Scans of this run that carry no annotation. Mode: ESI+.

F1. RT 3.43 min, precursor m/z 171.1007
84.963 9
85.967 9
86.021 9
88.014 8
88.957 9
89.062 7
93.074 12
97.066 10
100.993 8
107.966 12
109.961 9
110.063 8
110.972 5
115.079 9
118.995 5
125.099 7
125.986 6
130.967 7
131.927 7
132.006 8
149.939 8
150.015 6
153.058 10
153.091 8
153.824 5
154.094 8
171.100 100

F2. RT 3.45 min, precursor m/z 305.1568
118.043 5
125.062 6
139.006 5
141.075 8
159.031 6
179.054 6
188.857 4
188.914 5
197.968 6
200.163 4
201.128 6
205.952 11
215.047 6
216.924 6
217.120 3
217.998 7
225.080 5
231.912 2
231.948 3
247.146 3
257.081 6
263.002 3
263.035 3
265.107 5
267.941 4
275.987 7
276.905 7
281.057 6
288.091 3
303.024 4
305.157 100

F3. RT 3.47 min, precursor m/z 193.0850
83.088 19
89.062 15
95.084 15
107.962 93
108.960 21
109.957 25
128.986 21
129.937 19
133.067 12
133.965 12
141.970 26
142.038 12
143.077 15
149.008 12
150.967 18
151.950 83
152.005 17
152.956 33
153.090 15
153.952 35
154.997 14
155.147 17
155.968 21
157.005 25
157.089 23
162.080 20
163.973 13
164.989 17
165.029 13
168.956 19
169.941 18
169.963 55
170.916 15
170.975 43
171.963 14
193.083 100

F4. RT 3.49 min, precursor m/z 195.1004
84.966 5
103.961 5
108.961 4
109.961 22
113.965 4
123.043 3
135.046 11
137.054 1
138.066 11
139.086 5
141.067 6
146.971 4
152.954 11
153.949 4
154.971 4
157.012 4
167.022 6
170.959 6
170.976 4
171.962 5
172.970 2
177.067 4
179.026 3
192.032 5
195.100 100

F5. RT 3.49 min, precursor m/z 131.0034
80.934 30
82.005 70
84.961 100
85.069 78
85.986 72
90.906 25
93.022 49
102.972 97
104.010 42
106.029 73
111.020 52
114.062 18
119.012 49
121.969 93
122.016 52

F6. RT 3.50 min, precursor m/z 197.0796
76.928 8
83.012 44
84.962 8
92.970 5
95.052 13
99.045 19
117.010 11
119.951 14
123.039 23
136.119 10
139.074 11
141.071 12
144.071 20
144.964 12
149.007 13
154.968 9
165.027 10
168.043 10
168.054 17
172.953 14
172.980 8
179.074 17
182.989 16
197.079 100

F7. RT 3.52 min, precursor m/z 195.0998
91.056 4
107.959 5
108.956 5
109.959 12
117.040 9
124.972 6
130.966 9
133.091 11
134.926 6
135.049 5
137.966 6
138.028 6
141.951 6
142.985 6
153.951 10
154.036 5
156.955 4
168.031 6
170.960 11
171.962 38
185.994 8
187.923 7
187.946 5
188.929 6
189.047 5
190.952 7
193.002 6
195.097 100

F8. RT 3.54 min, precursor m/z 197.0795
83.011 9
84.015 10
109.956 9
115.956 6
120.081 10
123.044 13
125.019 8
131.001 11
135.964 12
139.006 8
139.072 6
140.992 12
149.907 4
151.948 6
152.063 21
154.966 5
157.969 9
158.004 8
174.992 8
176.019 5
183.920 6
197.081 100

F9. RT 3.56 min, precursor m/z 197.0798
83.012 5
85.948 4
105.073 6
107.967 2
109.959 6
113.936 2
123.040 16
125.003 5
125.971 6
137.011 3
139.071 4
145.929 2
146.029 6
153.024 6
154.942 15
154.990 7
156.970 6
168.064 4
170.959 5
172.978 6
174.972 3
179.110 7
181.087 4
197.079 100

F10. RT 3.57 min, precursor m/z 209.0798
84.961 17
102.970 10
123.042 9
125.985 13
130.066 18
131.005 38
139.112 12
143.996 12
146.059 13
149.119 23
151.004 14
151.982 9
154.055 9
166.933 13
174.069 14
184.237 16
184.778 5
185.036 13
186.979 11
205.989 10
209.079 100

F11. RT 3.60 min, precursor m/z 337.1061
140.866 7
150.972 16
162.053 11
166.975 10
168.979 12
181.124 12
188.812 5
188.899 7
197.010 15
205.074 9
206.014 5
208.941 12
211.014 16
218.114 15
222.978 14
232.049 10
232.220 7
233.056 17
245.934 13
261.014 20
261.975 12
269.897 10
273.876 14
274.962 15
284.094 9
291.105 20
294.898 13
296.940 15
322.396 15
326.961 14
337.102 100

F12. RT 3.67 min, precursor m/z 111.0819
78.001 8
80.008 7
84.017 9
87.006 100
88.025 9
93.021 7
93.074 6
96.011 65
96.114 9
97.029 9
97.048 5
99.015 14
99.952 6
109.035 8
111.081 16

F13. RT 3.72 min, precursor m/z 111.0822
78.001 20
79.021 13
81.939 9
82.075 8
82.998 11
87.005 100
88.006 16
93.022 11
93.048 12
96.012 93
97.012 23
99.016 10
100.012 15
105.017 10
106.014 11
111.081 95

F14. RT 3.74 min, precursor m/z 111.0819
78.001 9
84.018 10
87.005 100
88.025 4
90.948 7
96.011 48
97.011 15
98.877 4
105.016 10
108.024 4
111.081 23

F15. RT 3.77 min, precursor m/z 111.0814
78.006 23
79.998 6
83.051 9
87.006 100
87.971 10
88.007 11
93.019 13
93.068 11
96.010 69
97.014 14
99.012 27
105.014 28
106.017 12
108.092 7
111.082 98

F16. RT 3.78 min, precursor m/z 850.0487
154.899 7
198.907 4
228.915 4
248.921 6
250.919 4
299.921 5
331.012 6
391.938 5
406.860 5
431.949 7
451.954 7
518.934 4
555.795 4
563.986 4
583.895 4
649.504 4
675.979 4
676.906 4
807.481 5
807.999 100
809.008 17
850.060 23

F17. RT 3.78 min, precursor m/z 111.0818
78.000 19
79.021 6
87.006 100
88.004 9
88.023 12
89.942 4
96.011 73
99.013 13
108.021 5
111.083 27

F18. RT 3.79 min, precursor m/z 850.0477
83.020 7
171.996 4
172.075 5
188.931 5
216.975 7
223.933 4
227.926 4
271.153 4
283.176 4
292.922 4
321.934 6
355.989 6
384.936 5
532.532 7
659.077 5
666.972 4
676.987 4
808.002 100
808.999 15
850.050 13

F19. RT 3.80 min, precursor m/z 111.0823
78.005 9
83.066 6
87.006 100
93.015 8
96.011 16
97.011 5
97.935 6
99.014 12
108.961 7
109.018 7
111.082 40

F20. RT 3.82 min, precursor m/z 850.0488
83.027 6
163.076 5
167.942 5
195.101 9
227.930 8
228.912 15
242.911 5
245.945 10
248.914 8
276.972 6
289.146 5
329.056 5
331.217 6
339.946 5
411.953 5
471.954 5
506.874 4
512.905 5
543.965 4
571.044 5
571.341 4
573.972 5
593.044 5
622.036 6
655.998 6
675.982 18
680.199 5
695.223 5
695.995 4
714.948 6
723.771 5
808.000 100
809.009 31
810.019 6
848.407 15
850.046 19

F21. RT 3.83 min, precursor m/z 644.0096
114.102 20
123.081 16
195.858 14
211.092 15
239.054 23
258.062 18
264.976 15
297.948 16
302.025 12
316.941 18
339.995 21
365.100 13
380.890 12
384.053 14
397.172 17
410.832 17
421.931 17
444.748 23
450.804 16
459.473 12
475.781 14
487.990 13
521.223 14
533.926 13
540.910 16
550.948 15
551.998 16
558.407 17
567.049 14
576.176 14
612.275 21
613.592 17
621.824 21
630.573 15
641.003 16
644.010 100

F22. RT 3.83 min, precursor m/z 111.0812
77.942 8
86.021 9
87.006 100
88.005 14
90.949 22
93.023 25
93.072 8
94.018 13
96.011 79
96.991 8
97.011 16
99.015 57
106.016 11
111.085 24

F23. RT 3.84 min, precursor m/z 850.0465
175.990 5
223.093 6
236.962 12
238.115 4
246.917 5
256.968 6
261.967 6
288.919 4
299.924 7
314.919 4
327.162 5
328.973 7
344.958 5
410.241 6
486.822 5
493.504 6
543.974 5
578.017 5
584.983 5
604.772 4
613.831 5
622.023 5
651.153 4
653.890 6
675.979 11
690.847 4
702.441 5
754.331 5
754.956 4
761.935 5
808.002 100
809.014 23
810.046 5
850.047 26

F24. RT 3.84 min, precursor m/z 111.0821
80.009 8
87.006 100
88.005 7
88.023 14
89.003 6
90.014 7
96.010 28
97.009 11
97.029 7
98.023 11
99.021 23
100.957 8
106.013 7
107.016 9
108.914 5
111.082 24

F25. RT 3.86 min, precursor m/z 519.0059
119.999 15
149.064 14
149.950 14
157.016 16
158.089 18
177.006 24
247.929 25
248.907 13
259.001 17
271.115 14
276.040 15
295.049 14
301.950 15
305.016 18
306.949 22
310.934 16
311.078 14
342.408 24
351.956 18
361.915 14
375.160 15
403.903 13
405.002 18
417.068 15
434.002 16
442.486 13
445.038 17
453.925 13
456.258 12
480.482 15
485.012 14
498.491 98
498.991 17
507.499 100
507.990 12
508.483 20

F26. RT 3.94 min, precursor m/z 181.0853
84.964 13
89.944 13
96.980 7
97.969 11
105.034 13
108.959 9
111.967 10
113.960 16
114.954 9
115.023 15
115.979 10
124.047 8
124.082 12
128.935 8
131.974 10
134.932 11
138.916 13
139.087 11
139.925 10
141.922 10
141.960 36
158.976 12
159.977 15
163.131 6
165.976 16
181.084 100

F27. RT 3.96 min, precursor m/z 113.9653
81.999 18
91.003 39
92.001 29
100.007 26
101.942 7
113.964 100

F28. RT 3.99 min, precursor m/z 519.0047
95.020 38
99.045 38
137.932 31
160.979 40
200.879 27
217.854 29
218.974 31
220.942 27
224.079 30
233.919 35
242.945 30
247.046 35
250.947 28
291.099 26
292.099 37
295.774 35
298.971 26
306.159 42
329.155 29
375.971 29
389.009 27
390.960 29
406.467 31
426.984 28
437.141 32
442.257 31
453.943 47
454.966 46
458.994 32
459.812 31
465.210 26
499.267 25
500.271 43
507.494 100
517.309 34
519.003 30

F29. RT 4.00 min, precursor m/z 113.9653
81.012 16
83.009 6
83.064 20
91.003 19
92.001 53
100.009 13
100.947 11
113.965 100

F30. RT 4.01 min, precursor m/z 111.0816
77.016 11
77.999 35
82.070 6
87.006 100
88.006 17
90.017 7
93.070 6
96.011 64
97.007 10
97.023 6
99.018 17
99.951 6
102.027 8
105.015 12
109.002 7
111.083 34

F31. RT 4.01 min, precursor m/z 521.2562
129.941 2
168.976 3
179.024 3
209.030 2
215.943 3
244.125 3
244.950 3
253.911 2
280.975 3
307.939 3
312.983 2
321.108 3
330.972 3
346.974 3
361.989 3
374.873 3
377.030 3
394.321 3
404.081 3
417.036 3
420.817 2
432.759 3
433.950 3
442.431 4
450.837 2
451.079 2
451.494 5
452.002 3
484.124 2
487.244 2
498.494 29
498.998 3
499.420 2
507.502 10
507.999 4
521.257 100

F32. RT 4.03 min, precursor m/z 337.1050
99.990 5
124.995 6
130.028 10
135.909 9
140.014 9
151.036 8
155.072 11
157.017 9
157.045 10
160.992 7
165.099 5
169.088 8
173.888 8
192.885 15
197.911 11
202.998 9
213.945 10
223.027 3
236.939 11
239.040 9
239.993 16
240.943 9
241.983 7
245.071 12
276.887 8
284.117 8
284.927 11
290.123 9
301.090 4
303.043 6
308.969 5
313.127 6
321.209 9
330.898 8
331.960 6
337.104 100

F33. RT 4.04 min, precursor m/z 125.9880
81.069 8
84.961 100
97.029 6
102.952 10
102.969 13
110.009 5
115.009 5
117.963 6
125.988 5

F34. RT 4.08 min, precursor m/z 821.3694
84.047 7
84.084 10
118.086 9
120.083 15
129.105 9
139.087 8
171.079 15
172.071 9
175.109 21
189.086 19
199.075 9
217.083 42
218.085 11
226.121 9
231.098 12
243.145 12
271.141 13
274.105 9
289.152 21
300.120 10
318.131 12
334.140 7
335.135 7
382.178 7
401.183 7
418.183 7
505.230 13
562.205 10
618.307 8
633.225 8
655.298 7
668.292 10
733.810 17
762.314 7
811.860 16
821.370 100

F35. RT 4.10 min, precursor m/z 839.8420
129.109 57
172.071 49
177.093 60
190.890 58
217.083 78
248.984 66
281.813 45
302.983 51
304.021 57
319.981 55
322.054 55
406.997 64
413.979 61
445.186 55
455.831 51
468.802 76
471.679 49
497.868 51
543.958 52
558.842 87
571.732 60
597.187 51
624.021 55
668.630 60
731.787 60
734.828 48
737.324 54
745.107 100
762.149 55
781.810 64
790.289 49
793.876 60
807.981 46
808.019 49
811.890 51
821.365 51

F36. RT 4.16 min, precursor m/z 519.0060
89.064 16
90.067 14
133.087 50
182.966 13
201.055 13
201.927 18
218.947 22
221.135 14
227.922 14
229.921 25
248.801 12
256.050 14
284.197 20
303.003 15
305.079 18
306.825 15
314.095 17
323.082 14
336.977 17
348.225 15
356.998 15
362.977 19
365.043 16
375.019 13
380.857 14
389.938 13
427.957 18
431.044 14
444.912 15
463.004 15
463.401 15
489.476 21
498.491 70
503.221 13
503.312 100
507.998 20

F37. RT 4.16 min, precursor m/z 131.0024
84.015 90
84.958 73
86.097 59
88.090 39
88.982 78
90.905 82
98.974 59
99.004 57
99.021 82
102.064 76
102.972 69
103.029 100
103.956 61
105.045 88
112.029 69
118.921 59

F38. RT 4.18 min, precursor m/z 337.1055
117.998 11
160.965 11
173.011 13
190.072 9
192.878 10
193.000 8
197.944 13
226.836 10
227.063 12
228.038 11
230.876 5
239.046 9
255.006 8
260.995 7
262.882 7
264.951 11
269.051 14
276.860 14
277.176 11
281.057 3
291.020 10
303.949 9
315.999 6
317.055 4
318.919 9
326.884 7
327.072 5
331.221 8
332.998 12
333.170 8
335.156 8
337.102 100

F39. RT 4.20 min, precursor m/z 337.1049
79.056 8
95.086 6
98.111 8
133.103 11
150.058 9
167.024 9
169.083 9
171.112 8
177.025 13
185.008 6
186.889 12
190.996 8
192.954 11
193.081 8
200.998 6
206.964 7
235.937 6
239.014 8
246.915 10
247.014 5
254.873 6
263.968 9
275.117 7
278.152 8
278.920 10
300.944 12
301.047 9
302.957 12
311.080 9
317.951 8
327.072 8
327.916 6
331.216 4
334.939 5
335.198 8
337.104 100

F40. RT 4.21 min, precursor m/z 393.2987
102.060 10
143.934 16
154.943 12
159.066 12
170.865 15
171.000 10
202.995 8
207.022 9
214.903 12
222.934 11
224.886 19
225.113 10
227.852 11
229.150 13
236.870 15
250.083 10
261.822 14
267.080 13
274.997 14
280.073 14
285.099 12
286.093 12
288.101 14
302.108 12
319.000 9
320.973 10
324.941 10
331.153 14
335.178 14
338.937 9
348.862 19
352.911 9
353.947 15
385.043 14
391.267 16
393.297 100

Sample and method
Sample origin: Mus musculus
Instrument: maXis 4G
Run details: material: portal vein blood plasma; dose: 10x dilution; extract: methanol; setting: specific-pathogen-free
Project: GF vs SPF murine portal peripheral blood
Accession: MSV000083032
